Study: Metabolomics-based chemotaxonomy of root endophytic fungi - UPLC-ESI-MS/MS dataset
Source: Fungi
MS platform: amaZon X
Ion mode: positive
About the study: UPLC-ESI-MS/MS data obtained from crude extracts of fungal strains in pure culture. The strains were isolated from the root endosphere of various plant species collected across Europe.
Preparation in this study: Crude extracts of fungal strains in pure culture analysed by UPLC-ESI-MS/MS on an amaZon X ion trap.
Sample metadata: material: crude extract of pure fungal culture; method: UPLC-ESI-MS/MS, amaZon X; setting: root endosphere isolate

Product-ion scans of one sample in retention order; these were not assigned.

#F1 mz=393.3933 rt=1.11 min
50-100%: 268.139. 20-50%: 267.166 269.156 335.108 376.238. 5-20%: 211.025 283.118 309.199 374.140 375.201.

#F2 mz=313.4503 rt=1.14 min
50-100%: 123.106 177.054 191.133 200.022 237.022 239.117 257.157 294.983 295.897 296.947.

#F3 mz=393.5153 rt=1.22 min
50-100%: 268.123. 20-50%: 269.134 375.268. 5-20%: 150.069 213.096 223.219 227.138 267.121 335.313 336.113.

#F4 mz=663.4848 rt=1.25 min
50-100%: 551.240 607.299. 20-50%: 495.233 496.227 552.356 608.284. 5-20%: 488.126 551.433 552.559 645.508.

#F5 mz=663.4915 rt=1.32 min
50-100%: 551.254 607.330. 20-50%: 495.220 552.193 608.256. 5-20%: 496.282 552.531 553.369 616.639 643.714.

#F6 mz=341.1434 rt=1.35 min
50-100%: 265.303 323.075. 20-50%: 135.155 294.178 308.084 322.029 322.313 324.227 325.033 325.367.

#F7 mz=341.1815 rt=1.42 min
50-100%: 125.053 175.038 322.183 325.130. 20-50%: 171.219 206.003 217.173 247.266 265.232 323.180.

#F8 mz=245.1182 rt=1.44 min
50-100%: 120.121 183.053 201.022 215.121 217.020. 20-50%: 151.116 186.084 198.204 209.142 217.212.

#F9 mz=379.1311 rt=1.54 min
50-100%: 251.125 252.123 334.087. 20-50%: 157.116 158.979 171.201 222.990 255.007 269.270 355.053.

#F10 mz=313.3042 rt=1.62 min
50-100%: 109.136 267.209 295.178. 20-50%: 123.132 170.098 191.101 227.054 254.143 256.017 257.104.

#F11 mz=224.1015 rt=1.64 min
50-100%: 164.991 177.053 178.099 204.928. 20-50%: 119.036 123.121 163.115 195.083 199.020 207.178.

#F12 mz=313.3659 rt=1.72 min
50-100%: 137.104 267.201 268.259 295.142 297.106. 20-50%: 173.141 237.038 256.043 281.116 293.999.

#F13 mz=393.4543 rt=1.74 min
50-100%: 268.147. 20-50%: 251.099 267.088 269.176 375.199 376.258. 5-20%: 252.199 335.166 347.010 377.070.

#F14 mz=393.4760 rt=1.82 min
50-100%: 268.075 269.099. 20-50%: 267.068 376.304. 5-20%: 199.078 200.157 280.034 335.298 354.179 377.350.

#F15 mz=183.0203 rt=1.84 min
50-100%: 163.143. 20-50%: 107.144 136.988 153.053 159.022 159.866 165.126. 5-20%: 142.052 157.990 160.066.

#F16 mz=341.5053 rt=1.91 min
50-100%: 323.194 327.991 328.990. 20-50%: 134.115 189.022 217.086 227.178 285.281 321.743 324.049.

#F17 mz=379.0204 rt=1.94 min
50-100%: 157.014 209.035 238.125 251.158 252.177 293.151 308.190 334.135 334.319 363.199.

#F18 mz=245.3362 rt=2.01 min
50-100%: 209.081 215.093 217.052. 20-50%: 120.107 187.959 198.183 200.953 201.154 225.085 226.084.

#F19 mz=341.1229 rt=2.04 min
50-100%: 194.053 201.084 247.192 252.925 265.265 312.272 321.094 322.119 322.820 323.772.

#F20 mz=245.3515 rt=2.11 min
50-100%: 120.070 160.928 174.928 176.053 209.074 215.038 217.129 225.745 227.040 242.115.

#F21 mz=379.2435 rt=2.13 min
50-100%: 334.146 362.391. 20-50%: 157.075 204.963 211.996 253.179 281.959 293.146 358.387 361.958.

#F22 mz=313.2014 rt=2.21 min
50-100%: 133.123 172.147 229.928 267.110 297.890. 20-50%: 227.109 238.076 243.084 275.812 297.160.

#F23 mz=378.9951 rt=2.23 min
50-100%: 159.101 237.105 251.230 252.078 253.143 293.243 333.084 360.910. 20-50%: 171.110 358.022.

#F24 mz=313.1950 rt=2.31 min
50-100%: 254.045 265.262 267.109 295.179. 20-50%: 227.132 243.058 257.107 269.059 275.212 279.272.

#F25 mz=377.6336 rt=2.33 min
50-100%: 251.177. 20-50%: 252.170 358.847 359.712 361.281. 5-20%: 159.101 197.061 253.158 293.112 360.178.

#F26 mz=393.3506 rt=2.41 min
50-100%: 268.114. 20-50%: 251.165 270.186. 5-20%: 211.141 269.089 296.053 334.157 335.011 335.334 376.249.

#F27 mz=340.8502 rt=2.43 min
50-100%: 255.017 265.259 285.325 322.060. 20-50%: 177.100 193.991 225.147 275.148 292.991 322.224.

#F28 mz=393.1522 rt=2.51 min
50-100%: 148.997 267.161 268.152 269.126. 20-50%: 278.857 299.163 322.281 335.207 376.298 377.137.

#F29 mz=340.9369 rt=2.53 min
50-100%: 322.177 325.091. 20-50%: 211.147 243.127 255.085 275.178 278.167 319.660 321.171 322.961.

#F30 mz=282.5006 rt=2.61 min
50-100%: 163.179 247.163 263.085 265.207. 20-50%: 209.110 245.141 248.169. 5-20%: 143.078 195.122 265.331.

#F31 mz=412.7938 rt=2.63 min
50-100%: 219.177 393.973. 20-50%: 280.175 299.179 301.016 338.262 361.209 393.151 394.741 395.741.

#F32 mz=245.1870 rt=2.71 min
50-100%: 215.082 217.157 226.964. 20-50%: 103.105 120.035 202.866 208.990 210.147 222.178 227.118.

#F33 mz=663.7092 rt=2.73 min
50-100%: 551.270 607.222. 20-50%: 495.231 496.174 552.250 608.371. 5-20%: 327.147 552.028 553.279 641.088.

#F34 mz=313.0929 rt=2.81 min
50-100%: 153.081 257.224 265.993 267.173 293.048. 20-50%: 147.959 155.124 191.959 253.114 310.991.

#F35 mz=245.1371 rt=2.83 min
50-100%: 120.049 170.991 183.124 186.198 215.088 217.105 225.064 226.045. 20-50%: 197.116. 5-20%: 159.083.

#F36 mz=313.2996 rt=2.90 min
50-100%: 145.092 177.040 188.010 267.180. 20-50%: 227.151 239.062 293.932 297.078 298.925 309.935.

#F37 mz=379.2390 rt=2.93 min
50-100%: 161.069 252.083 334.139 335.168. 20-50%: 149.115 171.027 195.107 333.917 360.306 363.053.

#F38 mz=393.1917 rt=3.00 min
50-100%: 268.160. 20-50%: 269.186. 5-20%: 215.275 267.120 269.991 310.194 335.377 373.039 376.247 377.198.

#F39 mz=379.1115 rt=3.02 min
50-100%: 159.089 223.247 224.987 252.097 253.114 257.929 293.083 334.082 360.032 361.368.

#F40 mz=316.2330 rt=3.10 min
50-100%: 297.173 298.072. 20-50%: 212.207 255.043 271.742 279.070 298.373 299.198 299.361 302.055.

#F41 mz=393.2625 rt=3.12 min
50-100%: 268.108. 20-50%: 249.106 269.125 335.161 375.167 376.143. 5-20%: 267.179 280.049 352.111 384.207.

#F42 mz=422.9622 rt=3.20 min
50-100%: 225.120 307.151 346.048 378.064 401.659 404.065 405.276 406.144 406.748 407.286.

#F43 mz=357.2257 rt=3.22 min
50-100%: 133.063 145.036 177.076 207.071 339.265 341.158. 20-50%: 251.137 256.961 294.987 339.080.

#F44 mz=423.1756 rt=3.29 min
50-100%: 261.132 336.096 361.209 365.304 374.151 384.118 386.278 387.148 397.139 405.289.

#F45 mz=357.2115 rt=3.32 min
50-100%: 127.058 133.089 145.068 206.996 339.101 340.075. 20-50%: 162.997 251.023 313.094 337.169.

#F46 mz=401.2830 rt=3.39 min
50-100%: 133.071 145.043 251.129 295.131 357.140 383.088. 20-50%: 195.090 215.081 382.163 384.145.

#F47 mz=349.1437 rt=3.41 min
50-100%: 185.014 216.011 283.272 311.991 329.882 330.088 331.091 332.773. 20-50%: 307.959 331.400.

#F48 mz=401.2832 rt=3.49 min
50-100%: 133.066 145.073 313.132 357.154 383.148. 20-50%: 177.080 188.865 207.078 251.119 295.078.

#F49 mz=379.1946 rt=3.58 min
50-100%: 252.148 335.124 360.990 361.210 361.803. 20-50%: 125.139 167.053 295.086 333.022 334.019.

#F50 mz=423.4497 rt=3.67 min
50-100%: 379.168. 20-50%: 260.116 362.077 391.117 405.084 407.243. 5-20%: 326.246 398.890 399.431 406.135.

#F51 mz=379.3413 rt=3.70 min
50-100%: 360.046. 20-50%: 214.959 294.147 307.067 319.016 334.195 336.031 361.060 363.147 375.925.

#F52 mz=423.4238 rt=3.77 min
50-100%: 379.192 406.174. 20-50%: 157.103 280.709 391.176 404.061 404.899 405.155. 5-20%: 360.874 381.138.

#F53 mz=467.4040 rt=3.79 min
50-100%: 423.125 448.180. 20-50%: 389.082 446.113 449.197. 5-20%: 199.046 395.077 405.080 437.246 450.287.

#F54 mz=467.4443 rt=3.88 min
50-100%: 423.186. 20-50%: 173.053 317.043 332.178 379.202 381.227 404.148 405.108 449.171. 5-20%: 450.150.

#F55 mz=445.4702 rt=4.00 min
50-100%: 133.053 177.144 215.103 251.077 357.154 401.183. 20-50%: 145.051 189.004 195.103 239.091.

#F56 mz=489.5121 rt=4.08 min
50-100%: 177.045 239.087 295.127 383.136 401.261 445.215. 20-50%: 189.048 215.077 251.139 339.098.

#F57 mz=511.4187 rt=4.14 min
50-100%: 467.231. 20-50%: 423.209 492.224 493.220. 5-20%: 230.022 421.991 425.172 449.238 468.230 473.793.

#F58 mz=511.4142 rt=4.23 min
50-100%: 467.213. 20-50%: 362.084 397.084 454.053 480.928 486.681 492.470 493.314. 5-20%: 378.115 434.523.

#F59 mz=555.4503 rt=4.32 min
50-100%: 511.190. 20-50%: 519.149 537.159. 5-20%: 405.176 427.897 493.251 512.187 536.030 538.303 539.303.

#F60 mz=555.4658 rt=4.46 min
50-100%: 511.176. 20-50%: 361.316 446.053 465.730 491.319 503.032 517.584 520.897 521.219 523.944.
